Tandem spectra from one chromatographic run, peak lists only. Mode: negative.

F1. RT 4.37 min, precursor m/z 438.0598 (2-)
60.7445,4
160.8417,100
215.9845,17
403.0876,3
438.0615,26

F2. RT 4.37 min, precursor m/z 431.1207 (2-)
125.8728,13
126.8805,25
128.8771,12
173.0579,42
199.0376,56
215.9779,40
231.0754,100
390.9919,16
411.0016,24
431.1166,61

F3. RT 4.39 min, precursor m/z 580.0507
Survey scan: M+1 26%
60.9260,1
163.9868,1
295.2672,1
367.0356,10
411.2060,1
491.0498,1
540.0373,1
559.0384,2
560.0470,3
580.0505,100

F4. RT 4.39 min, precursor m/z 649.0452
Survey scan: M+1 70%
120.9531,2
213.0145,3
347.0140,2
367.0219,2
435.0236,19
442.8289,1
521.0234,2
580.0502,2
629.0380,3
649.0468,100

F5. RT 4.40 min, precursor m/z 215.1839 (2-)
122.8933,5
125.8724,100
126.8802,7
128.9949,5
153.1281,4
157.8626,30
166.9924,11
182.8597,9
194.9872,13
219.1132,7

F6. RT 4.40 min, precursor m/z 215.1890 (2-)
122.8932,5
125.8725,100
126.8802,8
128.9947,4
157.8627,29
166.9920,8
170.8703,3
182.8594,6
186.8969,3
194.9870,15

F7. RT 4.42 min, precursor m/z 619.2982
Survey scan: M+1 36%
78.9580,49
162.8388,5
205.1599,5
215.2234,58
267.1173,16
351.1743,48
409.3661,5
619.2975,100

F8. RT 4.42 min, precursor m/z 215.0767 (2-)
122.8932,5
125.8725,100
126.8802,7
157.8626,36
159.0422,5
166.9924,9
170.8705,4
182.8602,13
194.9872,17
195.0072,5

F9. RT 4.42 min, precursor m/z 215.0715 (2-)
122.8936,5
125.8725,100
126.8803,7
157.8626,29
166.9925,10
170.8702,5
182.8598,8
194.9875,17
195.0062,4
217.3580,13

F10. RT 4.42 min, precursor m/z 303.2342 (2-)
60.6385,7
125.8726,9
216.9894,10
217.3365,14
217.3629,11
254.9862,5
262.9931,8
282.9792,10
283.0058,10
303.2335,100

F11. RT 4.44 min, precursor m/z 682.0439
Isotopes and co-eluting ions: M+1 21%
143.0108,20
172.9578,4
213.0145,29
257.0217,4
453.0327,100
470.8777,4
650.0547,16
682.0447,46

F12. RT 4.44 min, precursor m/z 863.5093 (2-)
60.5777,25
60.8509,21
62.1103,20
64.2388,21
98.6683,23
111.7279,20
213.0152,48
219.0097,100
363.2901,22
552.6248,22

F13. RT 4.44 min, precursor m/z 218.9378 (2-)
129.8662,13
160.8415,100
174.9893,26
175.0374,11
178.9922,18
184.8756,11
198.9819,17
198.9997,16
201.8345,28
216.1163,39

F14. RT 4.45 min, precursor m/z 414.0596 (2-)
160.8417,100
216.0926,5
216.1189,8
414.0637,29

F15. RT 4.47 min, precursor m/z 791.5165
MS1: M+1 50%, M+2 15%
60.9309,7
96.9594,7
215.0471,29
215.0734,11
277.1836,6
277.2177,100
513.2902,13
791.5148,56

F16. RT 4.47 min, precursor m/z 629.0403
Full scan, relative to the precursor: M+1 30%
162.8380,2
169.0323,2
198.1537,2
216.1008,18
228.9512,2
398.7050,2
453.0684,2
479.9560,2
483.2527,2
629.0399,100

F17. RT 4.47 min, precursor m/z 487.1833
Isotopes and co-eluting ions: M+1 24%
73.0397,67
85.0393,6
158.8461,8
160.8417,85
173.0578,15
219.0227,25
259.1068,100
403.3361,6
426.9848,7
487.1848,70

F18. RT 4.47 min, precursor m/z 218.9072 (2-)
129.8665,11
160.8416,100
170.9870,13
174.9895,43
175.0368,11
178.9935,20
190.9927,14
198.9814,13
198.9993,31
201.8346,20

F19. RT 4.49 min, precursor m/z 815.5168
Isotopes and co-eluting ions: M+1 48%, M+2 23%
60.9255,8
60.9319,8
82.9413,6
96.9592,14
257.2289,22
301.2184,92
513.2938,25
702.5115,9
735.7120,6
815.5171,100

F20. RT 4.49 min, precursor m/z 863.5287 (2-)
184.3768,16
215.7980,100
215.8244,48
271.5226,12
367.0146,17
377.3995,14
435.0190,36
546.7946,15
601.3157,13

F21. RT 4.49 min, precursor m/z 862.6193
60.9260,100
180.0595,37
213.0144,81
265.9218,35
301.7089,87
702.0721,75
773.8780,39

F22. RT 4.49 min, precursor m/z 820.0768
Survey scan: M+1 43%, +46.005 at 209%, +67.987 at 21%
60.9237,39
152.0316,13
343.1492,12
416.5026,14
495.0193,12
612.1968,13
820.0800,100

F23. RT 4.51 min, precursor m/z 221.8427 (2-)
60.6332,1
162.8387,19
176.8365,2
202.8868,1
203.8309,2
203.8761,1
204.8838,1
217.5010,2
217.5271,1
221.8426,100

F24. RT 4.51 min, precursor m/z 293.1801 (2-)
60.9268,2
96.9592,49
252.9898,3
272.9961,3
293.1799,100
301.6585,3

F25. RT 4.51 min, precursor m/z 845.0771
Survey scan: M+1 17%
142.0189,16
218.1273,100
318.1469,17
354.6930,18
558.1908,18
845.0689,33

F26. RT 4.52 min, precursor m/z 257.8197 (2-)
215.9398,5
219.8455,46
221.8424,100

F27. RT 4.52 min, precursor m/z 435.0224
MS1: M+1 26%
124.0756,1
152.9961,1
215.9233,3
215.9502,3
327.0072,2
347.0119,2
374.9888,1
395.0015,2
415.0152,2
435.0235,100

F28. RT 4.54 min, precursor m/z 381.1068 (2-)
96.9593,7
125.8725,23
126.8803,61
157.8628,3
208.0742,3
218.1739,6
240.0651,3
340.9800,6
360.9926,4
381.1013,100

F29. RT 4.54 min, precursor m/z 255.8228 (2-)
219.8455,100

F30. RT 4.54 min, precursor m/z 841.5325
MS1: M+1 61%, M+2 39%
60.9218,63
60.9249,52
87.1020,37
241.1055,37
327.2331,45
458.1752,56
693.5381,39
701.6013,95
740.8414,47
841.5276,100

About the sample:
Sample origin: Danio rerio
Instrument: Thermo Q Exactive HF-X Orbitrap
Genotype: wild type
Time: 4 weeks
Material: muscle
Method: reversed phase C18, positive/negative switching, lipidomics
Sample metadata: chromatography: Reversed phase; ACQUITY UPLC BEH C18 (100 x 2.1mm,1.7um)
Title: Lipidomics of Tango2 Deficient and Wildtype Zebrafish Muscle Tissue
